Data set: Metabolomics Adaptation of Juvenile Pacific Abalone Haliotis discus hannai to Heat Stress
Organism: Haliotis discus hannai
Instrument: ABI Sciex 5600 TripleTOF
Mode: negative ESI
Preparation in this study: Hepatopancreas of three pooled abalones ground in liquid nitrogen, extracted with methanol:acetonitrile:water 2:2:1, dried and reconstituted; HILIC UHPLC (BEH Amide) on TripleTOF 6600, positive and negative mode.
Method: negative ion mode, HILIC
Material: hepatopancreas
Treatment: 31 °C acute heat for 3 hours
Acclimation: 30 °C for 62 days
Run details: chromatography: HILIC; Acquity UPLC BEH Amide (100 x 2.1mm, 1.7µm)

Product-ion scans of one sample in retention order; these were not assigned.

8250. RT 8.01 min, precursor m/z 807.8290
M/Z	100.040	175.018	272.073	349.019	364.110	371.072	405.102	423.091	443.750	444.123	491.058	498.156	572.253	609.121	671.118	671.242	683.050	706.220	706.706	767.657	780.917	781.503
I(rel)	43	50	50	50	43	43	43	50	43	43	43	43	50	100	43	43	50	50	50	50	50	50

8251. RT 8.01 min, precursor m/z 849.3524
M/Z	293.008	369.066	392.081	396.165	456.121	469.294	479.167	488.138	529.113	536.873	557.112	563.118	647.230	675.070	746.161	747.709	748.247	749.255	771.154	807.770	808.126	840.747
I(rel)	43	43	43	43	43	43	43	43	43	43	43	43	50	50	43	43	43	43	50	100	100	50

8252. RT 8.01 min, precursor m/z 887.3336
M/Z	87.009	141.024	147.027	172.997	179.056	219.046	356.094	383.114	413.120	485.147	503.165	587.177	605.208	665.201	707.236	749.255	797.185	800.354	827.294	838.715	849.175	869.223
I(rel)	29	29	29	29	29	29	29	29	29	67	100	33	100	67	67	67	33	29	67	33	33	33

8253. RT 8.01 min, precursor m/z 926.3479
M/Z	87.008	127.038	161.047	171.087	192.930	193.901	196.026	223.020	240.066	258.131	273.022	290.087	456.064	458.065	707.225	827.274	836.808	839.342	850.334	852.122	886.251	887.343
I(rel)	86	86	86	86	86	86	86	86	86	86	86	86	86	86	100	100	86	86	86	86	100	100

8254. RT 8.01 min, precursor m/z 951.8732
M/Z	61.985	315.132	335.040	360.154	422.135	428.228	457.127	471.141	520.748	527.217	584.191	589.481	603.205	717.890	778.136	865.787	874.260	877.112	879.182	926.107	926.269	948.834
I(rel)	43	43	43	43	43	43	43	43	43	43	43	43	43	43	50	43	43	43	43	50	100	50

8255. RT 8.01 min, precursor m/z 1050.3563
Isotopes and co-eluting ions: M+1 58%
M/Z	40.967	146.041	167.044	221.057	257.149	351.062	485.162	589.103	596.253	605.195	634.455	665.175	669.492	671.275	764.169	786.945	827.270	828.252	856.266	952.283	987.314	990.235
I(rel)	86	86	86	86	86	86	100	86	86	86	86	100	86	86	86	86	100	100	100	100	100	100

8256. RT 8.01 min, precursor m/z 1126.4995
M/Z	54.002	96.962	411.200	499.342	665.201	679.177	712.107	767.237	794.267	811.185	830.879	905.262	906.294	922.356	938.551	952.148	958.098	960.296	984.626	991.190	1039.771	1050.315
I(rel)	86	86	86	86	86	86	86	86	86	100	86	86	86	86	86	86	86	86	86	86	86	100

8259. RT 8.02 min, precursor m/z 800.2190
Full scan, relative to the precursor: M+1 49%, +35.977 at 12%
M/Z	126.019	161.047	173.100	175.027	183.078	186.087	315.035	351.060	358.088	388.068	486.076	508.218	527.088	563.963	566.044	593.227	598.132	637.347	654.304	659.494	675.136	740.262
I(rel)	43	43	43	43	43	43	43	43	43	43	43	43	100	43	50	43	43	43	43	43	50	50

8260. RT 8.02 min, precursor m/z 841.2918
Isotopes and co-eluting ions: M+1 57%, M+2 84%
M/Z	175.023	607.177	667.054	695.680	730.723	731.213	740.227	742.240	743.082	743.205	751.249	754.766	781.299	782.167	790.774	800.168	801.166	811.729	821.254	823.273	832.760	835.674
I(rel)	100	50	50	50	50	50	50	43	43	43	50	50	50	50	100	100	50	50	50	100	50	50

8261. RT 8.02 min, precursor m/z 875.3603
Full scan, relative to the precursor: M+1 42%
M/Z	173.106	179.064	324.038	325.111	364.123	585.187	614.558	641.249	700.072	701.124	788.212	815.088	815.341	817.144	831.301	835.219	841.249	841.355	841.763	857.311	863.271	872.474
I(rel)	20	20	17	17	100	20	20	20	20	40	20	20	20	20	20	20	40	20	20	20	20	20

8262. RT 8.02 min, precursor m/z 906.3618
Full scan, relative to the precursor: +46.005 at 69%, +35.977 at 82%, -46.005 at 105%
M/Z	173.104	175.111	370.203	701.095	732.106	816.453	816.722	817.702	817.855	818.381	818.807	819.451	819.781	825.626	825.908	826.841	827.666	843.268	844.272	866.205	875.262	879.929
I(rel)	100	100	100	100	100	86	86	86	86	86	86	86	86	86	86	86	86	100	100	100	100	100

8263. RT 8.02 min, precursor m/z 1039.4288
M/Z	364.121	690.268	729.238	758.256	776.283	875.324	884.487	895.618	895.933	897.608	905.258	906.260	912.787	918.332	921.324	925.825	928.290	935.544	945.789	946.783	952.253	976.319
I(rel)	50	100	50	50	50	100	43	43	43	43	43	43	43	50	43	50	43	43	43	43	50	50

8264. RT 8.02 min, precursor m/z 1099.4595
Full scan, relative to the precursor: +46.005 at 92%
M/Z	173.100	202.073	364.131	369.214	690.249	776.275	815.277	836.332	875.332	925.115	925.316	979.241	982.780	984.560	987.831	997.296	1009.516	1012.335	1039.368	1040.170	1055.276	1081.292
I(rel)	67	33	67	67	67	33	33	33	100	33	33	33	29	29	29	29	29	33	33	33	33	33

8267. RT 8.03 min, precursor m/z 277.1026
M/Z	58.029	59.019	61.990	72.012	87.012	102.056	109.062	112.003	114.055	115.041	118.028	131.000	143.033	153.130	171.034	174.041	178.067	195.146	215.056	219.189	248.972	255.233
I(rel)	43	43	50	43	43	43	43	43	43	43	43	43	43	43	43	43	100	43	43	43	50	43

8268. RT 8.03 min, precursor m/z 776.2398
M/Z	132.056	161.000	173.039	193.035	257.104	302.100	306.083	311.176	340.155	400.085	437.124	439.097	458.044	471.104	526.082	556.108	560.278	561.166	567.188	607.184	610.673	776.251
I(rel)	43	43	43	43	43	43	43	43	43	43	43	43	43	43	43	43	43	43	43	43	43	100

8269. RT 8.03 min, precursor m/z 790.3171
M/Z	173.095	274.115	301.095	359.139	396.076	423.120	488.654	500.065	555.998	610.173	616.064	632.136	639.218	643.122	656.275	660.555	692.115	695.094	701.102	702.267	703.243	776.212
I(rel)	100	86	86	86	86	86	86	86	86	86	100	86	100	86	86	86	86	86	86	100	100	100

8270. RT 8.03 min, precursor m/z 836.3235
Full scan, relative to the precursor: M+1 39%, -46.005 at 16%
M/Z	182.044	195.095	244.078	259.021	354.735	428.147	473.101	491.170	523.163	569.174	572.179	599.043	647.141	657.316	662.033	690.039	697.776	716.125	716.249	790.253	791.181	792.229
I(rel)	86	86	86	86	86	86	86	86	86	86	86	86	86	86	86	86	86	100	100	100	100	100

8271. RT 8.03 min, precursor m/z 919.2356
M/Z	179.064	201.042	257.082	259.019	369.206	386.143	445.184	458.390	469.069	490.081	559.909	567.087	603.129	640.132	655.095	662.724	723.235	739.387	745.068	745.202	799.150	836.284
I(rel)	43	43	43	43	50	43	43	43	43	43	43	43	43	43	43	43	50	50	50	50	50	100

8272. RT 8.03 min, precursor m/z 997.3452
M/Z	42.930	248.990	309.003	347.200	369.228	393.106	461.144	476.197	483.125	606.101	631.864	633.129	649.073	665.212	853.530	859.382	873.599	873.782	893.231	910.809	919.137	970.628
I(rel)	86	86	86	86	100	86	100	86	86	86	86	86	100	86	86	86	86	86	86	100	100	100

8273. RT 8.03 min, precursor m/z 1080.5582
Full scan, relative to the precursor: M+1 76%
M/Z	219.046	256.098	311.069	477.225	523.851	543.297	575.174	597.441	598.548	732.057	745.245	857.488	872.296	901.802	906.273	931.958	979.325	993.785	997.314	1020.319	1040.809	1071.798
I(rel)	43	43	43	43	43	43	43	43	43	43	43	43	43	43	43	50	100	100	100	50	50	50

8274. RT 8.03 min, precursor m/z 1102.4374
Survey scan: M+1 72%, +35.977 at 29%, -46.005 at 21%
M/Z	61.990	96.961	146.969	193.041	241.005	282.113	365.132	368.920	369.217	470.668	670.729	690.456	691.239	753.708	761.115	808.929	910.266	941.308	1015.781	1040.347	1042.265	1080.455
I(rel)	100	86	86	86	86	86	86	86	86	86	86	86	86	86	86	100	100	100	100	100	100	100

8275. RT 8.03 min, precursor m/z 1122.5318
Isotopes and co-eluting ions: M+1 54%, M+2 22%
M/Z	196.103	243.023	305.100	477.050	532.587	715.260	790.296	800.219	841.257	861.666	876.335	914.392	916.348	933.473	959.404	1003.399	1004.356	1078.438	1093.372	1102.382	1104.478	1113.342
I(rel)	29	29	29	29	29	29	29	29	29	29	29	29	29	29	33	100	33	33	33	67	33	33

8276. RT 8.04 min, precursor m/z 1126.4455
M/Z	110.028	330.138	370.193	521.332	570.204	643.154	646.269	788.287	811.233	847.313	856.283	874.223	887.218	922.185	923.680	1003.395	1039.304	1101.836	1117.866	1122.287	1122.490	1126.429
I(rel)	21	21	21	21	21	21	21	21	25	21	21	21	21	21	21	25	25	25	50	25	100	75

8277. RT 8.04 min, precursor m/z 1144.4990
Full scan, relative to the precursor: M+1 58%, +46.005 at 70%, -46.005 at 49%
M/Z	173.104	324.137	732.003	739.024	836.288	841.269	910.275	913.224	940.244	968.199	973.322	996.263	997.474	1003.813	1041.798	1051.450	1056.797	1083.303	1083.756	1084.320	1096.302	1126.439
I(rel)	50	43	43	43	43	43	43	43	43	43	43	43	43	43	43	43	43	43	43	43	43	100

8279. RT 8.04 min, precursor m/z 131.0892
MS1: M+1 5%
M/Z	45.002	88.041	131.085
I(rel)	100	100	100

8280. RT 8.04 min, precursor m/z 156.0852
M/Z	41.017	41.999	59.013	60.024	77.966	95.985	113.038	137.932
I(rel)	20	17	100	40	20	17	17	40

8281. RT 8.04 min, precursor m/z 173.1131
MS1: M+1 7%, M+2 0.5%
M/Z	41.014	83.061	131.082	136.935
I(rel)	13	2	100	10

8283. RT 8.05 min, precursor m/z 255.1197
M/Z	43.040	69.034	80.916	85.029	112.084	113.072	125.035	131.082	150.936	154.001	156.079	156.934	173.104	178.055	193.191	194.920	195.059	196.227	238.069
I(rel)	4	10	5	5	4	4	4	100	4	5	4	4	5	10	4	5	4	4	4

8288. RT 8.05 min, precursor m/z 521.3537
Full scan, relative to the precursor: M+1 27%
M/Z	143.035	156.999	167.020	173.102	175.023	177.123	196.049	223.028	224.175	258.092	281.186	304.003	333.232	335.151	359.176	392.988	433.215	483.309	485.261	505.715
I(rel)	17	17	17	100	17	17	17	17	17	17	17	17	17	17	17	17	17	17	17	17

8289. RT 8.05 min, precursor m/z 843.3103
M/Z	87.007	170.045	173.106	204.077	255.109	421.067	451.206	462.342	483.328	495.180	514.169	521.145	521.254	528.065	548.287	577.208	587.197	625.151	669.044	675.712	676.637	723.223
I(rel)	100	86	100	86	86	86	86	86	86	86	86	86	86	86	86	86	86	86	100	86	86	100

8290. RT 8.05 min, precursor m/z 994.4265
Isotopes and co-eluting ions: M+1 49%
M/Z	272.061	344.262	355.152	379.232	533.482	549.785	655.313	663.244	674.110	681.137	712.024	737.026	751.283	755.383	825.245	843.259	893.469	895.499	897.338	934.301	954.803	991.300
I(rel)	43	43	43	43	43	43	43	43	43	43	43	43	43	43	50	100	43	43	43	100	50	50

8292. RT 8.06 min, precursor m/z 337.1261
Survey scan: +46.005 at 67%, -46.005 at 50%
M/Z	59.017	61.989	85.032	91.067	96.976	101.026	117.023	131.082	136.081	156.934	166.021	173.117	179.017	181.117	200.036	201.051	238.104	241.062	258.923	274.149	276.958	318.895
I(rel)	67	100	29	29	29	29	29	100	29	29	29	67	29	29	29	29	29	29	33	67	29	29

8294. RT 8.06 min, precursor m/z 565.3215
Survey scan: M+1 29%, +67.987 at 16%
M/Z	59.025	96.972	157.004	158.050	171.078	173.104	175.025	181.992	209.022	223.076	239.117	257.156	265.140	307.084	312.886	331.021	353.341	369.198	445.178	451.343	521.062	547.169
I(rel)	21	21	21	21	21	50	21	21	21	21	21	21	21	21	21	25	21	100	25	50	25	25

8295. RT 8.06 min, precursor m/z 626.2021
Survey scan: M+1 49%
M/Z	97.030	103.042	113.024	115.001	124.006	173.108	175.017	197.052	205.024	217.022	218.065	250.057	266.068	294.086	302.061	311.160	332.094	352.156	362.157	369.193	468.290	566.147
I(rel)	43	43	43	43	43	50	43	43	43	43	43	43	43	43	43	43	43	43	43	50	100	100

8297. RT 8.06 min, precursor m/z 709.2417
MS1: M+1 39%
M/Z	71.012	101.023	103.008	159.069	173.108	175.019	178.008	244.139	257.172	291.034	311.094	325.101	339.199	351.070	373.368	387.129	410.952	429.203	449.309	527.075	530.186	539.102
I(rel)	43	43	43	43	43	43	43	43	50	43	43	43	50	43	43	43	43	43	43	50	43	100

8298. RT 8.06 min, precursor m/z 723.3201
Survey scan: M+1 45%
M/Z	236.091	238.996	255.094	281.084	301.058	311.170	331.078	331.264	353.174	369.036	369.187	385.169	438.082	441.084	445.181	467.162	478.235	492.130	691.164	692.177	709.192	723.322
I(rel)	86	86	100	86	86	86	100	86	100	86	86	100	86	86	86	86	86	86	100	100	100	100

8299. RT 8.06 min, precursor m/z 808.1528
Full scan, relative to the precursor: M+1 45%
M/Z	83.010	133.919	173.100	182.013	189.092	193.072	236.022	247.082	271.119	293.058	319.101	333.114	391.071	424.088	476.055	484.203	509.092	516.175	587.102	625.099	688.083	723.227
I(rel)	29	29	29	33	29	29	29	29	29	29	29	29	29	29	29	29	29	29	33	100	33	33

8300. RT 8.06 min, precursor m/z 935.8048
M/Z	161.045	169.060	173.110	208.056	255.094	257.149	260.046	267.084	285.337	333.055	341.089	369.193	449.062	467.168	481.251	615.749	808.105	815.075	849.248	877.503	905.959	926.773
I(rel)	43	43	43	43	50	43	43	43	43	43	43	43	43	43	43	50	100	50	50	50	50	50

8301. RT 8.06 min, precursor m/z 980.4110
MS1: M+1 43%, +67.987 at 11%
M/Z	83.014	157.020	175.027	241.086	271.047	566.307	588.206	672.976	685.126	741.340	748.185	760.223	796.811	804.175	805.742	806.133	806.241	826.618	832.698	844.300	852.113	918.326
I(rel)	86	86	86	86	86	86	86	86	86	86	86	86	86	86	86	86	86	86	86	86	86	100

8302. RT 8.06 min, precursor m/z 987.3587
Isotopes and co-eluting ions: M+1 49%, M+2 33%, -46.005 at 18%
M/Z	75.004	194.055	341.104	351.104	369.195	454.061	503.152	545.123	575.191	605.205	663.172	665.211	707.239	749.235	767.240	813.086	827.253	855.246	867.334	883.132	927.206	980.322
I(rel)	43	43	100	43	43	43	100	50	50	100	50	100	50	100	50	50	100	50	43	43	50	100

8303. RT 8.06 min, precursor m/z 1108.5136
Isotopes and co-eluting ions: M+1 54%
M/Z	160.957	349.093	583.953	586.176	633.195	633.634	663.190	665.182	707.195	708.256	711.045	730.562	735.063	749.220	802.192	809.248	827.269	927.206	987.295	989.425	1064.521	1090.436
I(rel)	43	43	43	43	43	43	43	50	43	43	43	43	43	50	43	43	50	50	50	100	50	100

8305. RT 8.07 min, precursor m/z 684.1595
M/Z	59.016	113.024	120.024	133.007	165.061	173.098	175.023	258.058	291.036	311.165	312.165	325.109	332.073	333.060	350.070	357.285	375.089	392.120	482.976	490.096	508.100	666.107
I(rel)	43	43	43	43	43	50	43	50	100	43	43	43	50	50	43	43	43	43	43	43	100	50

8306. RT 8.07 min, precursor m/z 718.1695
M/Z	72.991	103.053	154.046	176.025	180.026	229.043	265.150	266.151	273.112	291.036	331.032	351.046	357.128	366.070	369.066	444.126	527.084	542.118	544.083	643.096	655.421	673.110
I(rel)	43	43	43	43	43	43	43	43	43	43	43	43	43	43	43	43	100	43	43	50	50	50

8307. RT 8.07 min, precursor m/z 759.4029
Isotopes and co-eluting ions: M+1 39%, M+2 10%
M/Z	98.023	158.010	162.989	182.998	231.134	258.162	273.150	307.103	352.166	369.063	377.209	383.108	389.112	487.980	515.307	533.774	534.937	543.975	545.077	595.272	613.290	741.355
I(rel)	43	43	43	43	43	43	43	43	43	43	43	43	43	43	43	43	43	43	43	50	50	100

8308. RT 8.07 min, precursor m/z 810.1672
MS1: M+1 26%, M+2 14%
M/Z	73.025	99.010	124.011	152.998	157.011	160.056	208.143	220.028	238.045	282.032	351.046	527.094	611.106	623.105	636.038	643.093	667.079	685.111	741.382	749.820	759.363	792.090
I(rel)	9	9	22	9	9	9	9	9	9	55	11	22	33	11	11	33	11	100	22	11	33	11

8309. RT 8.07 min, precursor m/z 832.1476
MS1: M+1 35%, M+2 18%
M/Z	96.969	101.021	113.021	304.023	351.057	449.047	449.163	457.743	459.283	459.672	467.050	527.068	633.107	643.089	685.126	686.031	694.345	707.086	709.248	710.907	788.309	810.120
I(rel)	29	29	29	33	29	29	29	33	29	29	29	29	67	67	67	33	33	67	29	29	33	100

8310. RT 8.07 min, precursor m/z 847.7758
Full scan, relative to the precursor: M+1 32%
M/Z	88.037	208.021	271.012	304.057	309.003	324.711	351.049	362.109	374.110	397.061	442.106	457.114	480.046	496.016	528.098	549.048	606.962	625.253	642.095	649.037	802.124	832.078
I(rel)	86	86	86	86	86	86	86	86	86	86	86	86	86	86	86	86	86	86	86	100	100	100

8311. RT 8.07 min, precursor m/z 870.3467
M/Z	84.041	110.990	173.104	332.147	334.179	341.024	395.215	534.144	607.197	634.101	652.198	673.114	676.283	696.076	737.228	743.181	750.274	751.225	762.953	765.785	778.919	782.736
I(rel)	86	86	100	86	86	86	86	86	86	86	86	86	86	86	86	86	86	86	86	86	86	86

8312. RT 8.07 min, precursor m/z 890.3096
M/Z	173.097	202.075	215.054	220.087	341.117	351.041	360.173	577.579	605.239	606.201	608.195	610.044	611.134	621.180	715.125	716.143	749.197	789.272	792.323	860.279	870.300	872.162
I(rel)	86	86	86	86	86	86	86	86	86	86	86	86	86	86	100	100	100	86	86	100	100	100

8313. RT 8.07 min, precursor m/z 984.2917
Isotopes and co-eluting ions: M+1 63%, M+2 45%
M/Z	71.011	127.038	161.041	165.014	173.100	194.945	227.109	309.087	514.166	522.092	544.280	657.960	683.266	700.209	715.132	723.223	734.194	790.153	792.114	810.136	864.245	890.267
I(rel)	43	43	43	43	50	43	43	43	43	43	43	43	43	43	43	43	43	43	43	100	50	50

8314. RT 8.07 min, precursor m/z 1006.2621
M/Z	257.149	258.072	273.105	282.016	297.055	460.148	482.084	502.090	586.180	609.187	701.321	763.349	774.009	809.996	824.256	832.118	832.285	832.605	854.067	861.644	984.321	997.864
I(rel)	43	43	43	43	43	43	43	43	43	43	43	43	43	43	43	100	43	43	43	43	50	50

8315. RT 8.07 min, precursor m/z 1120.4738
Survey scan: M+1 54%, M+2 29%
M/Z	66.908	113.018	122.975	391.177	509.153	521.325	602.287	646.251	726.939	731.299	772.325	789.261	886.254	920.453	928.336	928.978	938.154	946.242	947.063	1006.298	1033.377	1103.268
I(rel)	86	86	86	86	86	86	86	100	86	86	86	100	86	86	86	86	86	86	86	100	100	100

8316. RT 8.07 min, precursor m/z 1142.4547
M/Z	173.097	265.864	541.238	543.251	602.276	682.220	696.235	703.146	918.650	946.091	958.606	958.942	961.341	981.339	1014.231	1015.274	1022.213	1040.368	1051.676	1102.367	1120.409	1121.349
I(rel)	21	21	21	21	21	21	21	21	21	21	21	21	21	21	21	21	25	21	21	25	100	25

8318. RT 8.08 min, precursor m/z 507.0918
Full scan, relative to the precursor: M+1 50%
M/Z	59.015	85.029	96.959	112.989	129.023	131.039	173.102	175.021	179.041	197.066	223.030	225.026	234.021	238.019	257.136	258.969	282.947	304.053	306.060	407.067	417.039	469.303
I(rel)	34	34	34	34	34	66	66	34	34	34	34	66	34	34	34	34	34	66	66	66	100	66

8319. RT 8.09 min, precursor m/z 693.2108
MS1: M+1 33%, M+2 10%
M/Z	71.013	131.042	143.033	154.020	173.104	175.027	179.056	193.037	267.020	293.065	323.156	337.060	443.138	469.108	499.129	513.118	517.150	519.037	531.138	587.123	633.016	639.268
I(rel)	26	26	26	26	26	76	26	50	26	26	26	26	26	100	76	26	50	26	26	26	26	26

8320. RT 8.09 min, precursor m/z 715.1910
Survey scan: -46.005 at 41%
M/Z	141.019	142.052	173.102	175.023	193.033	216.040	351.052	491.095	541.039	560.221	565.205	569.110	573.100	575.289	576.952	594.963	643.083	652.461	684.141	693.150	697.163	706.239
I(rel)	52	52	52	52	52	52	100	52	52	43	43	52	43	43	43	52	52	52	52	100	52	52

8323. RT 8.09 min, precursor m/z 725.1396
M/Z	73.026	131.027	251.072	263.801	271.012	281.080	291.041	316.056	333.681	341.110	351.052	503.136	527.085	545.159	549.091	587.167	638.220	665.074	665.222	703.116	703.243	707.090
I(rel)	21	25	21	21	21	21	21	21	21	50	25	25	100	50	25	25	25	50	25	75	25	25

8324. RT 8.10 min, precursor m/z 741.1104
M/Z	73.031	113.027	257.140	272.068	313.179	344.122	358.051	418.775	434.076	463.131	464.175	465.033	490.009	521.081	545.169	549.084	558.031	565.041	581.375	681.046	696.365	741.107
I(rel)	86	86	86	86	86	86	86	86	86	86	86	86	86	86	86	86	86	86	86	100	100	100

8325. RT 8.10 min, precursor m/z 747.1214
M/Z	173.091	175.019	321.072	342.016	351.052	382.781	385.158	423.310	424.123	431.209	487.182	541.033	564.206	565.201	571.016	574.039	581.060	596.088	613.057	627.047	687.048	688.201
I(rel)	50	43	43	50	43	43	43	43	43	43	43	43	43	43	50	43	43	43	43	43	50	100

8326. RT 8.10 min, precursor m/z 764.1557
M/Z	113.021	173.097	218.013	220.099	224.028	311.176	312.175	319.051	369.209	423.102	505.206	523.294	554.164	567.141	583.173	602.235	605.094	605.616	642.901	644.131	728.084	746.085
I(rel)	43	43	100	43	43	50	100	43	43	43	43	43	43	43	43	43	43	43	43	43	100	50

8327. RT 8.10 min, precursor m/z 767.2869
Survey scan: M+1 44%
M/Z	101.026	141.017	161.043	173.102	179.056	209.044	305.075	312.175	323.097	341.107	397.234	399.119	401.182	407.124	503.155	545.163	605.177	665.186	707.240	728.077	746.112	749.243
I(rel)	50	43	43	100	100	43	50	43	50	43	43	43	43	43	50	50	50	50	100	50	100	100

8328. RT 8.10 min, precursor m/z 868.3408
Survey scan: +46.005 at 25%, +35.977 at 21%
M/Z	178.055	605.198	647.202	665.244	707.232	749.255	767.249	774.467	774.607	775.147	776.271	777.826	778.218	780.258	780.674	781.255	781.754	808.265	808.505	824.180	848.237	859.278
I(rel)	21	25	25	25	50	25	100	21	21	21	21	21	21	21	21	21	21	75	25	50	25	25

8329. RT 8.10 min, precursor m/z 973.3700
M/Z	255.105	417.166	871.793	883.133	883.329	885.297	886.184	886.765	895.315	895.769	900.861	911.305	912.672	913.168	913.287	913.389	914.311	914.957	924.205	924.747	964.294	964.795
I(rel)	43	43	100	43	43	43	43	43	43	43	43	43	43	43	50	50	43	43	50	50	50	50
